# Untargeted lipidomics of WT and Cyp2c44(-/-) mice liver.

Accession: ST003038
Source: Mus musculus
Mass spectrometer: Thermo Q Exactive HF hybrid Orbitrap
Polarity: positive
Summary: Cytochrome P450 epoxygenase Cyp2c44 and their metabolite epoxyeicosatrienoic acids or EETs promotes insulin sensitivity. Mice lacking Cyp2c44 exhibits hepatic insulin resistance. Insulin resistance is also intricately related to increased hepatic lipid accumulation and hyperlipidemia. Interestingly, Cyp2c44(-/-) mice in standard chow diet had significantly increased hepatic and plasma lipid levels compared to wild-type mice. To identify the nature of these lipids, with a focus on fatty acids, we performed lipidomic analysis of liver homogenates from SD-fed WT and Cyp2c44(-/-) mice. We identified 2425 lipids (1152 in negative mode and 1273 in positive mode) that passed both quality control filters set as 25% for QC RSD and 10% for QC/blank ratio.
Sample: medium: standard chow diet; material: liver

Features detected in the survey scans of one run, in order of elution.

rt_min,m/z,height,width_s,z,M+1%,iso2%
6.21,802.5254,1.8e6,4,-,-,-
6.21,540.3288,1.7e6,4,-,-,-
6.21,347.2946,1.7e6,4,-,-,-
6.21,217.0181,1.1e6,5,-,-,-
6.23,658.3661,1.4e6,5,-,-,-
6.24,383.3518,2.6e6,5,-,-,-
6.24,341.3051,2.4e6,5,-,-,-
6.24,400.3783,2.2e6,5,-,-,-
6.24,702.4695,2.0e6,4,-,-,-
6.24,566.3823,1.9e6,4,-,-,-
6.24,446.3986,1.7e6,3,-,-,-
6.24,458.4207,1.1e6,6,-,-,-
6.24,572.4884,1.1e6,5,-,-,-
6.24,365.3416,1.0e6,5,-,-,-
6.26,472.3993,1.1e7,4,1,30,-
6.26,480.4043,1.0e7,5,1,32,-
6.26,808.5714,3.8e6,6,1,41,-
6.26,421.3674,3.3e6,7,-,-,-
6.26,496.3763,1.9e6,3,-,-,-
6.26,552.4021,1.5e6,4,-,-,-
6.27,790.5237,9.5e6,4,1,49,-
6.27,696.4464,4.9e6,5,1,35,-
6.27,1005.6879,4.3e6,3,1,50,-
6.27,710.4605,4.1e6,4,1,36,-
6.27,436.3550,2.2e6,4,-,-,-
6.27,700.4561,2.2e6,7,-,-,-
6.29,527.3524,4.6e6,6,-,-,-
6.29,1131.7543,1.7e6,4,-,-,-
6.31,1069.7150,5.2e6,5,1,60,19
6.31,506.3587,2.2e6,6,1,35,-
6.32,521.3896,5.5e6,6,-,-,-
6.32,524.1567,5.0e6,4,1,34,-
6.32,706.5033,4.0e6,6,1,39,-
6.32,1571.0939,3.1e6,4,-,-,-
6.32,1059.2241,1.8e6,4,-,-,-
6.32,582.4242,1.8e6,4,-,-,-
6.32,261.9290,1.7e6,5,-,-,-
6.32,725.5799,1.7e6,5,1,40,-
6.32,261.9377,1.1e6,4,-,-,-
6.34,440.4089,5.9e6,7,1,30,-
6.34,524.5897,5.5e6,6,1,31,-
6.34,422.3988,4.9e6,4,1,29,-
6.34,718.3995,4.6e6,5,1,35,-
6.34,521.4152,3.7e6,6,-,-,-
6.34,850.5945,3.5e6,4,-,-,-
6.34,524.4556,3.5e6,4,-,-,-
6.34,468.4035,3.2e6,5,1,35,-
6.34,423.3827,3.0e6,6,1,28,-
6.34,1145.7719,2.4e6,4,-,-,-
6.34,524.1327,2.1e6,7,3,91,-
6.34,349.2733,1.7e6,5,-,-,-
6.34,546.5857,1.5e6,5,-,-,-
6.34,760.4758,1.3e6,6,-,-,-
6.34,462.3677,1.2e6,4,-,-,-
6.36,588.3429,6.2e6,5,1,25,-
6.36,322.2739,3.8e6,4,-,-,-
6.36,473.4033,2.6e6,4,-,-,-
6.36,838.5218,2.1e6,7,-,-,-
6.36,850.5230,1.4e6,5,-,-,-
6.37,442.3887,9.0e6,5,1,32,-
6.37,498.4142,5.7e6,8,1,31,-
6.37,644.3901,5.0e6,5,-,-,-
6.37,722.4979,1.8e6,4,1,48,-
6.37,477.3916,1.6e6,5,-,-,-
6.37,429.2979,1.2e6,6,-,-,-
6.37,329.1571,1.1e6,7,-,-,-
6.37,297.1308,1.1e6,3,-,-,-
6.37,452.3725,1.1e6,4,-,-,-
6.37,662.5727,1.0e6,265,-,-,-
6.39,736.4771,6.3e6,5,1,47,22
6.39,758.4592,3.8e6,5,1,37,-
6.39,567.3482,2.3e6,4,-,-,-
6.39,654.3998,2.3e6,4,1,33,-
6.39,586.3860,2.0e6,4,-,-,-
6.39,314.3053,1.7e6,4,-,-,-
6.39,630.3738,1.6e6,7,1,33,-
6.39,748.4797,1.6e6,4,-,-,-
6.39,924.5223,1.6e6,5,-,-,-
6.39,668.4147,1.6e6,4,-,-,-
6.39,658.5426,1.1e6,21,-,-,-
6.39,416.3725,1.0e6,7,-,-,-
6.39,638.4385,9.8e5,4,-,-,-
6.40,634.4265,6.6e6,5,1,40,-
6.40,1005.6893,3.8e6,6,1,63,-
6.40,712.4556,3.4e6,5,1,43,-
6.40,876.5363,3.0e6,4,1,51,-
6.40,506.4190,2.3e6,11,-,-,-
6.40,900.5225,2.2e6,12,-,-,-
6.40,548.3106,1.6e6,4,-,-,-
6.40,770.5347,1.5e6,8,1,59,-
6.40,874.5222,1.3e6,7,-,-,-
6.40,478.3895,1.1e6,5,-,-,-
6.40,414.3041,1.1e6,4,-,-,-
6.42,510.3552,1.0e7,5,1,28,-
6.42,348.2896,2.8e6,6,-,-,-
6.43,1444.9556,9.8e6,4,1,77,34
6.43,308.2948,2.2e6,6,-,-,-
6.45,1255.8067,1.3e6,3,-,-,-
6.46,552.4018,5.8e6,4,1,36,-
6.46,735.5760,4.1e6,3,-,-,-
6.46,940.5836,4.0e6,2,-,-,-
6.46,442.3515,2.3e6,3,-,-,-
6.46,732.4828,1.6e6,4,-,-,-
6.46,510.4522,1.3e6,8,-,-,-
6.47,341.3049,9.3e6,5,1,21,-
6.47,339.2892,8.7e6,4,1,25,-
6.47,989.6576,8.4e6,4,1,54,18
6.47,786.4934,7.5e6,4,1,49,26
6.47,464.3136,6.5e6,6,1,29,-
6.47,344.2617,5.8e6,5,-,-,-
6.47,609.3957,4.9e6,7,-,-,-
6.47,265.2526,4.4e6,4,-,-,-
6.47,962.5606,4.1e6,7,-,-,-
6.47,470.4207,4.1e6,10,1,34,-
6.47,662.4400,4.1e6,4,-,-,-
6.47,453.3931,3.3e6,10,-,-,-
6.47,808.5707,3.0e6,6,1,45,-
6.47,822.5522,2.9e6,4,-,-,-
6.47,480.3826,2.6e6,4,-,-,-
6.47,928.5559,2.6e6,7,1,63,-
6.47,684.4244,2.4e6,3,-,-,-
6.47,475.3762,2.1e6,8,-,-,-
6.47,860.5395,2.0e6,7,-,-,-
6.47,592.3601,1.7e6,4,-,-,-
6.47,388.3048,1.6e6,3,-,-,-
6.47,672.3857,1.6e6,4,-,-,-
6.47,314.3416,1.5e6,4,-,-,-
6.47,690.4338,1.3e6,8,-,-,-
6.47,660.4246,1.2e6,7,-,-,-
6.47,310.3098,1.2e6,4,-,-,-
6.47,519.3250,1.1e6,5,-,-,-
6.47,328.3211,1.0e6,9,-,-,-
6.47,451.3773,1.0e6,8,-,-,-
6.48,442.3887,9.6e6,4,1,36,-
6.48,838.5617,6.9e6,7,1,57,-
6.48,680.4507,6.1e6,3,-,-,-
6.48,634.4057,5.6e6,3,1,38,-
6.48,397.3672,5.5e6,4,1,25,-
6.48,896.5670,5.4e6,6,1,51,-
6.48,860.4940,5.4e6,5,1,46,-
6.48,652.4187,5.2e6,6,1,43,-
6.48,520.2793,4.4e6,8,-,-,-
6.48,709.5604,3.9e6,5,1,56,-
6.48,844.5361,3.9e6,6,1,53,-
6.48,530.3211,3.7e6,3,-,-,-
6.48,714.4713,3.3e6,4,1,41,-
6.48,638.4033,3.0e6,4,-,-,-
6.48,484.9597,2.7e6,7,-,-,-
6.48,572.3682,2.7e6,5,-,-,-
6.48,479.7086,2.6e6,6,-,-,-
6.48,482.5280,2.5e6,5,-,-,-
6.48,419.3496,2.2e6,6,-,-,-
6.48,810.5301,1.8e6,7,1,53,-
6.48,914.5775,1.7e6,6,-,-,-
6.48,612.3663,1.6e6,3,-,-,-
6.48,882.5879,1.5e6,5,-,-,-
6.48,758.5726,1.5e6,6,1,53,-
6.48,489.3917,1.3e6,12,-,-,-
6.48,804.5028,1.3e6,4,-,-,-
6.48,850.5237,1.3e6,7,-,-,-
6.48,618.3764,1.3e6,8,-,-,-
6.48,756.4815,1.2e6,8,-,-,-
6.48,439.4153,1.2e6,9,-,-,-
6.48,964.5745,1.2e6,5,-,-,-
6.48,985.6246,1.1e6,6,-,-,-
6.48,528.4272,1.1e6,9,-,-,-
6.48,901.5255,1.1e6,12,-,-,-
6.48,754.4665,1.0e6,4,-,-,-
6.50,814.5611,9.8e6,7,1,52,-
6.50,298.2741,8.9e6,5,1,20,-
6.50,644.3928,7.8e6,4,1,39,-
6.50,688.4554,7.7e6,3,1,36,13
6.50,904.5547,7.4e6,6,1,44,-
6.50,458.3470,7.0e6,5,1,33,-
6.50,798.5292,6.8e6,5,1,45,-
6.50,796.5139,6.2e6,5,1,45,-
6.50,313.2736,5.5e6,4,-,-,-
6.50,880.5646,5.4e6,4,1,53,-
6.50,666.4335,5.3e6,4,1,33,-
6.50,414.3941,5.2e6,4,1,30,-
6.50,898.5824,3.8e6,6,1,48,30
6.50,868.5350,3.4e6,7,1,53,-
6.50,886.5475,2.9e6,5,1,47,-
6.50,658.4079,2.6e6,3,-,-,-
6.50,432.3319,2.6e6,4,-,-,-
6.50,738.4697,2.5e6,5,1,48,-
6.50,676.4192,2.4e6,4,1,46,-
6.50,920.5138,2.4e6,5,1,58,-
6.50,826.5256,2.3e6,7,1,63,-
6.50,894.5466,2.1e6,7,1,46,-
6.50,794.4978,1.9e6,5,-,-,-
6.50,884.5270,1.9e6,5,-,-,-
6.50,888.5623,1.9e6,6,-,-,-
6.50,692.4498,1.9e6,4,-,-,-
6.50,686.4028,1.9e6,4,-,-,-
6.50,938.5631,1.8e6,10,1,64,-
6.50,816.5347,1.6e6,5,-,-,-
6.50,912.5624,1.5e6,6,1,49,-
6.50,467.4103,1.5e6,8,-,-,-
6.50,556.4584,1.4e6,7,-,-,-
6.50,772.4774,1.3e6,4,-,-,-
6.50,838.5225,1.2e6,11,-,-,-
6.50,626.4995,1.2e6,7,-,-,-
6.50,831.5218,1.2e6,3,-,-,-
6.50,548.3334,1.1e6,3,-,-,-
6.50,716.4126,1.1e6,3,-,-,-
6.50,518.3213,1.1e6,7,-,-,-
6.50,802.5260,1.1e6,4,-,-,-
6.50,624.3871,9.9e5,3,-,-,-
6.51,856.5716,1.0e7,6,1,47,22
6.51,804.5405,1.0e7,5,1,46,-
6.51,846.5514,9.3e6,10,1,49,-
6.51,370.2774,8.8e6,5,1,24,-
6.51,686.4402,7.9e6,4,1,36,-
6.51,269.2264,7.3e6,6,1,22,-
6.51,848.5660,7.2e6,7,1,47,16
6.51,806.5545,5.9e6,5,1,48,-
6.51,872.5653,5.9e6,7,1,44,-
6.51,836.5452,5.9e6,7,1,46,-
6.51,369.2401,5.6e6,5,1,22,-
6.51,748.5127,5.4e6,4,1,45,-
6.51,694.4661,5.2e6,4,1,43,-
6.51,862.5550,4.8e6,6,1,50,-
6.51,810.4925,4.5e6,4,1,39,-
6.51,700.4556,3.8e6,6,1,44,-
6.51,608.3572,3.2e6,7,1,40,-
6.51,822.5888,3.2e6,5,1,48,-
6.51,836.4989,3.0e6,4,1,47,-
6.51,930.5707,3.0e6,7,1,56,-
6.51,672.4227,2.9e6,5,1,30,-
6.51,772.5138,2.8e6,5,1,43,-
6.51,514.4453,2.7e6,6,1,34,-
6.51,500.4298,2.5e6,6,-,-,-
6.51,874.5836,2.4e6,5,-,-,-
6.51,750.4919,2.3e6,4,-,-,-
6.51,886.5050,2.2e6,3,-,-,-
6.51,468.4034,2.1e6,6,-,-,-
6.51,606.3777,2.0e6,3,-,-,-
6.51,584.4886,2.0e6,7,-,-,-
6.51,285.2213,1.9e6,6,-,-,-
6.51,570.4741,1.9e6,7,-,-,-
6.51,698.5219,1.8e6,5,-,-,-
6.51,594.3772,1.7e6,6,-,-,-
6.51,790.5220,1.7e6,5,-,-,-
6.51,890.5782,1.7e6,6,-,-,-
6.51,522.3536,1.6e6,6,1,53,-
6.51,646.4079,1.6e6,4,-,-,-
6.51,760.4773,1.6e6,3,-,-,-
6.51,540.4614,1.6e6,7,-,-,-
6.51,704.4511,1.5e6,7,-,-,-
6.51,670.4077,1.5e6,4,-,-,-
6.51,519.4019,1.5e6,9,-,-,-
6.51,303.2306,1.4e6,7,-,-,-
6.51,562.3866,1.4e6,4,-,-,-
6.51,592.3967,1.4e6,4,-,-,-
6.51,512.4303,1.4e6,11,-,-,-
6.51,622.3742,1.3e6,5,-,-,-
6.51,300.2896,1.3e6,7,-,-,-
6.51,448.2533,1.3e6,7,-,-,-
6.51,716.4495,1.3e6,4,-,-,-
6.51,516.3895,1.2e6,3,-,-,-
6.51,826.4855,1.2e6,4,-,-,-
6.51,770.4974,1.1e6,4,-,-,-
6.51,842.5202,1.0e6,6,-,-,-
6.51,589.4452,1.0e6,10,-,-,-
6.51,542.4404,1.0e6,5,-,-,-
6.51,455.4092,9.9e5,7,-,-,-
6.52,828.5028,7.0e6,4,1,49,-
6.52,648.4246,5.9e6,4,1,38,-
6.52,934.5307,5.5e6,4,1,47,-
6.52,683.5453,5.0e6,4,1,62,-
6.52,515.3513,3.6e6,4,-,-,-
6.52,786.5301,3.2e6,4,1,46,-
6.52,632.3939,3.1e6,4,-,-,-
6.52,524.4670,3.0e6,5,-,-,-
6.52,554.4780,2.9e6,11,1,39,-
6.52,334.1862,2.9e6,58,-,-,-
6.52,481.4254,2.9e6,12,-,-,-
6.52,572.4882,2.7e6,6,-,-,-
6.52,402.2672,2.5e6,3,-,-,-
6.52,392.2281,2.3e6,12,-,-,-
6.52,654.3333,2.1e6,2,-,-,-
6.52,537.3332,2.1e6,4,-,-,-
6.52,479.4101,2.0e6,9,-,-,-
6.52,963.5647,1.9e6,7,-,-,-
6.52,458.4205,1.9e6,5,-,-,-
6.52,472.3641,1.8e6,4,-,-,-
6.52,437.2876,1.7e6,6,-,-,-
6.52,376.2332,1.6e6,57,-,-,-
6.52,526.4477,1.6e6,6,-,-,-
6.52,598.5054,1.6e6,7,-,-,-
6.52,349.2737,1.5e6,6,-,-,-
6.52,628.5166,1.5e6,7,-,-,-
6.52,486.4134,1.5e6,7,-,-,-
6.52,840.5727,1.5e6,8,-,-,-
6.52,436.2535,1.5e6,7,-,-,-
6.52,433.3308,1.4e6,7,-,-,-
6.52,478.3537,1.3e6,8,-,-,-
6.52,460.3641,1.3e6,7,-,-,-
6.52,408.2235,1.2e6,7,-,-,-
6.52,490.3731,1.2e6,4,-,-,-
6.52,496.4356,1.2e6,7,-,-,-
6.52,450.2692,1.1e6,8,-,-,-
6.52,297.2425,1.1e6,102,-,-,-
6.52,365.3417,1.1e6,8,-,-,-
6.52,560.4155,1.0e6,7,-,-,-
6.52,492.2798,1.0e6,9,-,-,-
6.52,449.3983,1.0e6,25,-,-,-
6.52,437.3979,1.0e6,8,-,-,-
6.52,446.3477,9.9e5,4,-,-,-
6.53,450.3577,6.5e6,4,1,30,-
6.53,314.3056,4.8e6,2,-,-,-
6.53,534.3338,3.8e6,3,-,-,-
6.53,496.3573,3.6e6,4,1,33,-
6.53,463.3036,3.1e6,7,-,-,-
6.53,752.4875,2.6e6,3,-,-,-
6.53,384.3834,1.8e6,6,-,-,-
6.53,547.4337,1.3e6,8,-,-,-
6.53,481.3131,1.2e6,6,-,-,-
6.53,466.3528,1.2e6,3,-,-,-
6.53,744.4816,1.1e6,6,-,-,-
6.53,343.1736,1.0e6,4,-,-,-
6.54,455.3134,5.2e6,3,-,-,-
6.54,503.4073,5.0e6,10,1,37,-
6.54,397.1836,2.3e6,5,-,-,-
6.54,353.1574,2.3e6,5,-,-,-
6.54,341.1575,2.2e6,5,-,-,-
6.54,295.1156,1.9e6,6,-,-,-
6.54,339.1417,1.9e6,7,-,-,-
6.54,892.5330,1.8e6,11,-,-,-
6.54,455.2247,1.6e6,19,-,-,-
6.54,381.1887,1.6e6,8,-,-,-
6.54,385.1836,1.6e6,7,-,-,-
6.54,559.4333,1.5e6,10,-,-,-
6.54,477.3190,1.5e6,2,-,-,-
6.54,399.1997,1.5e6,8,-,-,-
6.54,355.1733,1.4e6,4,-,-,-
6.54,411.1992,1.4e6,16,-,-,-
6.54,441.2098,1.3e6,8,-,-,-
6.54,577.4451,1.3e6,11,-,-,-
6.54,654.3767,1.3e6,4,-,-,-
6.54,413.1782,1.2e6,8,-,-,-
6.54,297.1313,1.2e6,5,-,-,-
6.54,369.1520,1.2e6,8,-,-,-
6.54,425.2147,1.2e6,4,-,-,-
6.54,383.1681,1.2e6,6,-,-,-
6.54,451.3033,1.1e6,3,-,-,-
6.54,415.1945,1.1e6,5,-,-,-
6.54,495.3290,1.1e6,4,-,-,-
6.54,329.1578,1.1e6,4,-,-,-
6.54,439.2305,1.1e6,4,-,-,-
6.54,367.1732,1.0e6,5,-,-,-
6.54,395.1680,1.0e6,3,-,-,-
6.54,505.4259,9.9e5,10,-,-,-
6.54,309.1312,9.9e5,13,-,-,-
6.56,433.2844,5.8e6,4,-,-,-
6.56,477.2618,3.3e6,4,1,35,-
6.56,369.2981,3.0e6,3,-,-,-
6.56,217.0183,2.4e6,7,-,-,-
6.56,427.3031,1.6e6,7,-,-,-
6.56,591.3864,1.5e6,4,-,-,-
6.57,456.3323,5.1e6,4,-,-,-
6.57,439.3055,3.9e6,4,-,-,-
6.57,395.2562,3.8e6,5,1,22,-
6.57,735.5764,3.6e6,5,-,-,-
6.57,411.3110,2.7e6,4,-,-,-
6.57,563.3501,2.5e6,4,-,-,-
6.59,508.3759,5.8e6,6,1,32,-
6.59,358.3318,3.2e6,13,1,22,-
6.60,480.3818,7.9e6,5,1,29,-
6.60,387.3220,4.5e6,4,-,-,-
6.60,392.2773,3.3e6,4,-,-,-
6.60,484.4359,3.0e6,8,1,29,-
6.60,228.1962,2.6e6,4,-,-,-
6.60,408.3086,2.0e6,5,-,-,-
6.60,533.4171,2.0e6,16,1,36,-
6.60,684.4260,1.5e6,5,-,-,-
6.60,244.1911,1.2e6,4,-,-,-
6.60,451.4147,1.1e6,23,-,-,-
6.62,664.4569,2.9e6,6,1,37,-
6.62,689.4606,2.3e6,4,-,-,-
6.62,632.3941,1.9e6,5,-,-,-
6.64,473.2818,8.4e6,5,1,30,-
6.64,340.3942,2.1e6,5,-,-,-
6.64,441.3036,2.0e6,4,-,-,-
6.64,776.5100,1.9e6,6,1,48,-
6.64,710.4381,1.8e6,5,-,-,-
6.65,700.4555,2.8e6,10,1,42,-
6.65,674.4921,1.4e6,4,-,-,-
6.65,404.3149,1.2e6,4,-,-,-
6.67,546.3520,4.3e6,8,1,30,69
6.67,470.2455,4.0e6,5,1,30,-
6.67,850.5239,3.1e6,5,1,52,-
6.67,453.2200,2.8e6,5,1,31,-
6.67,491.3383,2.1e6,5,-,-,-
6.67,408.3948,1.6e6,16,1,27,-
6.67,860.5433,1.4e6,10,-,-,-
6.67,465.3188,1.4e6,7,-,-,-
6.67,381.3729,1.3e6,4,-,-,-
6.67,722.4378,1.1e6,5,-,-,-
